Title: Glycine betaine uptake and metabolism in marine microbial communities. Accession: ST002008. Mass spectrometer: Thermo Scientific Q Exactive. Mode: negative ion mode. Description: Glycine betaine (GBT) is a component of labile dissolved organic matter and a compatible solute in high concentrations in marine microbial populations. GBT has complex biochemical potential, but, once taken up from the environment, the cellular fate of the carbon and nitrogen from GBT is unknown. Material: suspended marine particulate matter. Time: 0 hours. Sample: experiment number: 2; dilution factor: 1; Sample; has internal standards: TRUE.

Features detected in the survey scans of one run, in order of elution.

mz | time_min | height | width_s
241.8953 | 18.99 | 9.6e4 | 6
60.9776 | 19.01 | 2.1e5 | 20
84.0079 | 19.01 | 1.9e5 | 60
98.9656 | 19.01 | 1.8e5 | 28
100.0393 | 19.01 | 9.7e4 | 14
227.9641 | 19.02 | 2.3e5 | 44
211.9175 | 19.02 | 1.5e5 | 20
141.0006 | 19.02 | 1.2e5 | 5
232.9241 | 19.04 | 1.4e5 | 8
87.0189 | 19.05 | 1.0e5 | 4
314.8816 | 19.09 | 1.3e5 | 29
164.9388 | 19.09 | 8.7e4 | 6
61.0359 | 19.13 | 2.8e5 | 39
60.9790 | 19.15 | 3.8e5 | 14
61.0043 | 19.15 | 3.0e5 | 8
75.9934 | 19.15 | 3.0e5 | 8
105.9348 | 19.15 | 1.8e5 | 24
60.9668 | 19.15 | 1.6e5 | 9
72.0079 | 19.16 | 1.3e5 | 15
65.9973 | 19.18 | 2.2e5 | 14
112.9846 | 19.18 | 1.7e5 | 10
129.0912 | 19.18 | 9.5e4 | 8
289.8973 | 19.20 | 1.9e5 | 18
222.9297 | 19.20 | 1.6e5 | 20
112.9981 | 19.20 | 1.1e5 | 23
107.0372 | 19.20 | 1.1e5 | 6
256.9469 | 19.20 | 8.0e4 | 8
131.0354 | 19.21 | 6.8e5 | 6
146.0715 | 19.21 | 1.3e5 | 14
66.0085 | 19.23 | 5.0e5 | 9
124.0507 | 19.23 | 4.6e5 | 10
110.0349 | 19.23 | 3.8e5 | 12
121.0397 | 19.23 | 3.7e5 | 11
186.0781 | 19.23 | 3.6e5 | 5
202.0731 | 19.23 | 2.4e5 | 17
96.0556 | 19.23 | 2.3e5 | 8
137.0348 | 19.23 | 2.1e5 | 7
173.0462 | 19.23 | 2.1e5 | 8
113.0346 | 19.23 | 2.0e5 | 7
138.0298 | 19.23 | 1.7e5 | 7
96.0080 | 19.23 | 1.7e5 | 21
84.0191 | 19.23 | 1.5e5 | 10
94.0287 | 19.23 | 1.3e5 | 16
80.9156 | 19.23 | 1.0e5 | 7
158.0465 | 19.23 | 9.0e4 | 7
76.9868 | 19.26 | 1.0e5 | 7
61.0269 | 19.27 | 3.5e5 | 34
61.0170 | 19.29 | 3.2e5 | 17
117.0182 | 19.29 | 1.5e5 | 18
190.9183 | 19.29 | 1.2e5 | 6
173.0826 | 19.31 | 1.7e5 | 13
60.9669 | 19.32 | 2.5e5 | 12
61.0274 | 19.32 | 2.2e5 | 14
61.0073 | 19.32 | 1.8e5 | 21
89.0232 | 19.34 | 1.0e5 | 8
100.0393 | 19.35 | 9.9e4 | 15
211.9174 | 19.37 | 1.7e5 | 19
245.9139 | 19.38 | 1.6e5 | 18
116.0244 | 19.38 | 1.3e5 | 6
190.9744 | 19.38 | 1.3e5 | 19
319.8745 | 19.38 | 1.3e5 | 8
157.0116 | 19.38 | 1.2e5 | 8
244.9036 | 19.40 | 2.7e5 | 9
264.8999 | 19.40 | 1.3e5 | 8
184.9374 | 19.42 | 1.6e5 | 10
304.9206 | 19.42 | 1.5e5 | 8
295.8878 | 19.42 | 9.9e4 | 18
339.9048 | 19.42 | 9.4e4 | 8
66.0086 | 19.45 | 3.6e5 | 9
165.0186 | 19.45 | 1.6e5 | 8
162.9593 | 19.45 | 1.4e5 | 25
286.8888 | 19.46 | 2.3e5 | 70
133.9841 | 19.46 | 1.7e5 | 12
98.9657 | 19.48 | 1.6e5 | 24
120.9712 | 19.49 | 1.3e5 | 7
163.0617 | 19.51 | 6.7e5 | 6
120.0556 | 19.51 | 6.4e5 | 6
171.0668 | 19.51 | 5.3e5 | 7
157.0512 | 19.51 | 5.3e5 | 8
133.0510 | 19.51 | 5.2e5 | 7
175.0619 | 19.51 | 4.8e5 | 4
189.0776 | 19.51 | 4.3e5 | 6
107.0240 | 19.51 | 4.1e5 | 8
123.0553 | 19.51 | 4.1e5 | 7
159.0668 | 19.51 | 4.0e5 | 6
147.0667 | 19.51 | 3.9e5 | 7
90.0086 | 19.51 | 3.8e5 | 6
187.0620 | 19.51 | 3.6e5 | 6
144.0558 | 19.51 | 2.8e5 | 9
173.0463 | 19.51 | 2.8e5 | 6
202.0731 | 19.51 | 2.6e5 | 6
161.0460 | 19.51 | 2.4e5 | 7
146.0715 | 19.51 | 2.4e5 | 7
198.0781 | 19.51 | 2.3e5 | 5
164.0458 | 19.51 | 2.3e5 | 7
116.0243 | 19.51 | 2.3e5 | 5
135.0554 | 19.51 | 2.2e5 | 7
123.0189 | 19.51 | 2.2e5 | 6
173.0826 | 19.51 | 2.0e5 | 4
201.0777 | 19.51 | 2.0e5 | 11
